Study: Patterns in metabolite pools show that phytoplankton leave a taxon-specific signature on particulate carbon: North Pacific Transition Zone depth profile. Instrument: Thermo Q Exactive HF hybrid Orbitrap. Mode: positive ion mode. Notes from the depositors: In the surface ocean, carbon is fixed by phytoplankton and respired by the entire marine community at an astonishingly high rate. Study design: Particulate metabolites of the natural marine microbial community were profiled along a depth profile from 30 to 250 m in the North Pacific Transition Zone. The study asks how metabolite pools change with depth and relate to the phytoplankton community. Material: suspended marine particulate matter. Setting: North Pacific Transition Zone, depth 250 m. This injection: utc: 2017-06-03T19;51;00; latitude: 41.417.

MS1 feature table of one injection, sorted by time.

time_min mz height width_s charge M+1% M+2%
1.70 251.128 7.4e4 6 - - -
1.70 217.122 4.0e4 4 - - -
1.70 431.280 3.9e4 9 - - -
1.70 272.186 3.4e4 4 - - -
1.72 338.237 1.1e5 15 - - -
1.72 255.159 5.5e4 5 - - -
1.72 378.230 4.4e4 10 - - -
1.72 445.332 4.3e4 5 - - -
1.72 353.353 4.1e4 19 - - -
1.72 101.060 3.9e4 15 - - -
1.72 416.987 3.1e4 11 - - -
1.72 119.069 2.6e4 5 - - -
1.73 113.060 1.1e5 5 - - -
1.73 173.081 8.5e4 5 - - -
1.73 435.311 7.1e4 8 - - -
1.73 607.329 6.8e4 6 - - -
1.73 207.159 3.7e4 4 - - -
1.73 158.097 2.6e4 6 - - -
1.75 251.186 8.7e4 5 - - -
1.75 396.241 6.8e4 6 - - -
1.75 274.274 4.8e4 32 - - -
1.75 180.159 4.6e4 8 - - -
1.75 218.129 3.5e4 13 - - -
1.75 158.081 3.5e4 16 - - -
1.75 212.895 2.8e4 6 - - -
1.76 211.097 9.0e4 5 - - -
1.76 245.159 8.4e4 7 - - -
1.76 105.034 5.7e4 11 - - -
1.76 222.149 5.0e4 121 - - -
1.76 170.129 3.6e4 35 - - -
1.76 236.910 3.0e4 13 - - -
1.78 163.133 1.2e5 8 - - -
1.78 205.122 6.9e4 6 - - -
1.78 148.106 6.4e4 12 - - -
1.78 220.133 5.3e4 5 - - -
1.78 95.050 3.4e4 14 - - -
1.78 206.129 3.4e4 22 - - -
1.78 139.988 3.2e4 21 - - -
1.78 203.129 3.2e4 10 - - -
1.78 166.109 3.1e4 5 - - -
1.78 394.189 2.7e4 8 - - -
1.79 345.211 7.0e4 11 - - -
1.79 169.122 3.6e4 12 - - -
1.79 145.097 3.6e4 12 - - -
1.79 229.144 2.8e4 7 - - -
1.81 304.285 5.9e4 6 - - -
1.81 361.206 4.9e4 11 - - -
1.81 284.295 3.9e4 6 - - -
1.81 658.251 3.8e4 38 - - -
1.81 152.071 3.5e4 9 - - -
1.81 144.077 3.5e4 16 - - -
1.81 124.041 3.2e4 13 - - -
1.81 111.081 2.8e4 7 - - -
1.81 183.161 2.7e4 6 - - -
1.82 329.216 5.3e4 14 - - -
1.82 420.182 3.4e4 6 - - -
1.82 197.117 3.1e4 6 - - -
1.82 151.112 2.6e4 7 - - -
1.84 419.316 9.0e4 9 - - -
1.84 520.333 8.3e4 7 - - -
1.84 380.246 5.9e4 7 - - -
1.84 340.123 4.9e4 84 - - -
1.84 191.107 4.5e4 5 - - -
1.84 218.139 4.4e4 7 - - -
1.84 198.185 4.1e4 9 - - -
1.84 216.124 3.9e4 11 - - -
1.84 149.014 3.5e4 7 - - -
1.84 328.202 3.4e4 16 - - -
1.84 135.081 3.4e4 10 - - -
1.84 340.253 3.3e4 5 - - -
1.84 135.092 3.2e4 10 - - -
1.84 242.284 2.9e4 11 - - -
1.85 109.102 1.4e5 12 - - -
1.85 591.334 5.2e4 6 - - -
1.85 231.143 4.3e4 5 - - -
1.85 314.160 4.0e4 8 - - -
1.85 372.222 3.7e4 11 - - -
1.85 186.149 3.7e4 10 - - -
1.85 223.133 3.7e4 6 - - -
1.85 301.176 3.6e4 15 - - -
1.88 210.170 5.2e4 5 - - -
1.88 93.045 3.3e4 31 - - -
1.88 244.154 3.2e4 7 - - -
1.90 193.144 1.1e5 7 - - -
1.90 235.144 6.4e4 7 - - -
1.90 117.091 3.1e4 8 - - -
1.90 115.095 3.1e4 10 - - -
1.92 190.032 1.1e5 5 - - -
1.92 207.059 6.4e4 5 - - -
1.92 158.118 4.3e4 18 - - -
1.92 274.057 3.3e4 16 - - -
1.92 73.077 3.1e4 12 - - -
1.92 165.139 2.7e4 5 - - -
1.93 262.144 8.3e4 16 - - -
1.93 283.165 3.9e4 24 - - -
1.93 407.280 3.6e4 11 - - -
1.93 149.096 3.0e4 9 - - -
1.95 327.201 1.0e5 6 - - -
1.95 193.027 5.0e4 5 - - -
1.95 551.708 4.2e4 19 - - -
